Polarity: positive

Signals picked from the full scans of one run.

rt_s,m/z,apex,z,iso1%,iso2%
240,538.731,1.0e4,-,-,-
240,539.133,9.5e3,-,-,-
240,538.342,7.3e3,-,-,-
240,669.156,6.3e3,-,-,-
240,648.398,5.8e3,-,-,-
240,542.938,4.9e3,-,-,-
240,677.400,4.9e3,-,-,-
240,668.908,4.4e3,-,-,-
241,684.169,4.6e4,2,96,-
241,550.941,4.5e4,-,-,-
241,683.682,4.0e4,-,-,-
241,551.344,3.7e4,1,43,-
241,906.213,2.6e4,3,129,-
241,684.918,2.0e4,2,79,-
241,551.545,1.9e4,-,-,-
241,674.662,1.9e4,-,-,-
241,543.334,1.8e4,-,-,-
241,547.736,1.8e4,-,-,-
241,546.951,1.8e4,-,-,-
241,541.748,1.5e4,-,-,-
241,538.932,1.2e4,-,-,-
241,547.537,1.2e4,-,-,-
241,688.656,6.6e3,-,-,-
241,541.946,6.0e3,-,-,-
241,893.192,5.7e3,-,-,-
241,675.163,4.8e3,-,-,-
241,688.903,4.4e3,2,87,-
241,551.142,5.4e4,1,46,-
241,549.951,5.4e4,-,-,-
241,550.354,5.2e4,-,-,-
241,904.560,4.9e4,3,143,-
241,546.750,2.6e4,-,-,-
241,678.924,2.4e4,-,-,-
241,550.554,2.4e4,-,-,-
241,551.938,1.9e4,-,-,-
241,546.547,1.6e4,-,-,-
241,678.673,1.3e4,2,108,-
241,550.749,9.8e3,-,-,-
241,572.147,9.5e3,-,-,-
241,572.342,9.4e3,-,-,-
241,547.937,8.6e3,-,-,-
241,547.148,8.2e3,-,-,-
241,552.920,4.9e3,-,-,-
242,568.161,4.7e4,-,-,-
242,559.358,4.0e4,-,-,-
242,569.157,3.8e4,-,-,-
242,555.551,3.8e4,-,-,-
242,920.888,3.5e4,3,132,-
242,564.158,3.0e4,-,-,-
242,689.929,2.6e4,-,-,-
242,555.753,2.6e4,-,-,-
242,560.347,2.4e4,1,48,-
242,555.350,2.3e4,-,-,-
242,685.669,2.2e4,-,-,-
242,556.543,1.9e4,-,-,-
242,565.549,1.8e4,1,45,-
242,559.552,1.7e4,-,-,-
242,689.679,1.6e4,2,101,-
242,556.341,1.5e4,-,-,-
242,555.955,1.3e4,-,-,-
242,570.153,1.3e4,-,-,-
242,569.352,1.2e4,-,-,-
242,922.540,1.2e4,-,-,-
242,556.747,1.1e4,-,-,-
242,561.926,9.8e3,-,-,-
242,923.205,9.5e3,-,-,-
242,570.529,9.4e3,-,-,-
242,699.410,9.1e3,-,-,-
242,560.549,8.4e3,-,-,-
242,548.740,7.9e3,-,-,-
242,670.410,7.8e3,-,-,-
242,926.543,7.7e3,-,-,-
242,561.722,6.8e3,-,-,-
242,907.866,6.8e3,3,127,-
242,699.156,6.5e3,-,-,-
242,710.916,5.5e3,-,-,-
242,688.152,4.5e3,-,-,-
242,564.355,4.4e4,-,-,-
242,569.751,4.4e4,-,-,-
242,935.563,4.3e4,3,137,-
242,569.548,3.5e4,-,-,-
242,569.948,3.3e4,-,-,-
242,706.935,3.3e4,2,72,-
242,707.680,3.2e4,-,-,-
242,564.558,3.2e4,-,-,-
242,696.671,2.8e4,-,-,-
242,565.346,2.4e4,1,58,-
242,568.360,2.0e4,-,-,-
242,565.146,1.9e4,-,-,-
242,700.686,1.8e4,2,113,-
242,564.761,1.6e4,-,-,-
242,937.220,1.4e4,3,122,-
242,570.730,1.2e4,-,-,-
242,943.582,1.1e4,-,-,-
242,554.142,1.1e4,-,-,-
242,708.181,1.0e4,-,-,-
242,710.164,9.3e3,-,-,-
242,941.216,8.5e3,-,-,-
242,570.930,8.2e3,-,-,-
242,690.431,7.3e3,-,-,-
242,950.240,4.9e4,3,141,-
242,573.163,4.8e4,-,-,-
242,573.364,4.3e4,-,-,-
242,717.941,3.9e4,2,58,-
242,700.937,3.3e4,-,-,-
242,572.961,3.2e4,-,-,-
242,577.167,3.0e4,-,-,-
242,711.944,3.0e4,-,-,-
242,574.153,2.8e4,-,-,-
242,712.194,2.6e4,-,-,-
242,573.951,2.1e4,-,-,-
242,574.353,2.1e4,-,-,-
242,711.692,1.8e4,-,-,-
242,573.564,1.8e4,-,-,-
242,589.959,1.6e4,-,-,-
242,578.161,1.6e4,-,-,-
242,954.204,1.3e4,-,-,-
242,701.435,1.2e4,-,-,-
242,580.950,1.2e4,-,-,-
242,712.448,1.2e4,-,-,-
242,563.147,1.1e4,-,-,-
242,571.951,1.0e4,-,-,-
242,938.862,9.9e3,3,145,-
242,955.897,8.2e3,-,-,-
242,231.908,7.9e3,-,-,-
242,708.911,7.3e3,-,-,-
242,712.917,7.1e3,-,-,-
242,924.526,7.1e3,-,-,-
242,709.162,6.2e3,-,-,-
242,579.134,6.1e3,-,-,-
243,964.914,5.1e4,3,136,-
243,582.167,4.8e4,-,-,-
243,578.754,4.5e4,-,-,-
243,577.960,4.4e4,-,-,-
243,728.948,4.3e4,2,64,-
243,581.767,4.2e4,-,-,-
243,718.688,3.5e4,-,-,-
243,582.756,2.5e4,1,45,-
243,583.159,2.3e4,1,58,-
243,598.760,2.2e4,-,-,-
243,966.567,1.8e4,3,113,-
243,589.758,1.7e4,-,-,-
243,571.748,1.6e4,-,-,-
243,951.898,1.4e4,3,155,-
243,721.423,1.3e4,2,58,-
243,953.541,1.1e4,-,-,-
243,713.182,9.2e3,-,-,-
243,719.916,8.5e3,-,-,-
243,719.668,7.8e3,-,-,-
243,692.423,7.7e3,-,-,-
243,587.159,5.3e4,-,-,-
243,587.560,4.6e4,-,-,-
243,729.690,3.6e4,-,-,-
243,722.949,3.6e4,-,-,-
243,585.974,3.2e4,-,-,-
243,591.173,2.7e4,-,-,-
243,582.366,2.6e4,-,-,-
243,587.761,2.6e4,-,-,-
243,968.551,2.0e4,-,-,-
243,722.695,1.9e4,2,120,-
243,732.170,1.7e4,2,71,-
243,586.961,1.6e4,-,-,-
243,982.891,1.5e4,3,143,-
243,580.755,1.5e4,-,-,-
243,599.149,1.5e4,-,-,-
243,592.165,1.4e4,-,-,-
243,575.354,1.4e4,-,-,-
243,968.879,1.4e4,-,-,-
243,583.359,1.4e4,-,-,-
243,721.167,1.3e4,2,92,-
243,588.154,1.2e4,-,-,-
243,579.331,1.0e4,-,-,-
243,970.574,1.0e4,-,-,-
243,730.924,1.0e4,-,-,-
243,969.218,9.4e3,-,-,-
243,588.539,8.6e3,-,-,-
243,724.442,7.7e3,-,-,-
243,739.956,4.6e4,2,75,-
243,740.702,4.2e4,-,-,-
243,590.570,4.0e4,-,-,-
243,591.762,3.9e4,1,58,-
243,582.957,3.3e4,1,60,-
243,740.946,3.1e4,-,-,-
243,733.955,3.1e4,-,-,-
243,591.560,2.9e4,-,-,-
243,591.966,2.7e4,-,-,-
243,734.206,2.5e4,-,-,-
243,595.769,2.5e4,-,-,-
243,607.562,2.4e4,-,-,-
243,743.433,2.4e4,-,-,-
243,616.370,2.2e4,-,-,-
243,981.238,1.9e4,3,116,-
243,589.560,1.8e4,-,-,-
243,580.556,1.7e4,-,-,-
243,575.156,1.6e4,-,-,-
243,732.425,1.5e4,2,71,-
243,985.243,1.4e4,-,-,-
243,741.930,1.3e4,-,-,-
243,597.347,1.3e4,-,-,-
243,734.460,1.1e4,-,-,-
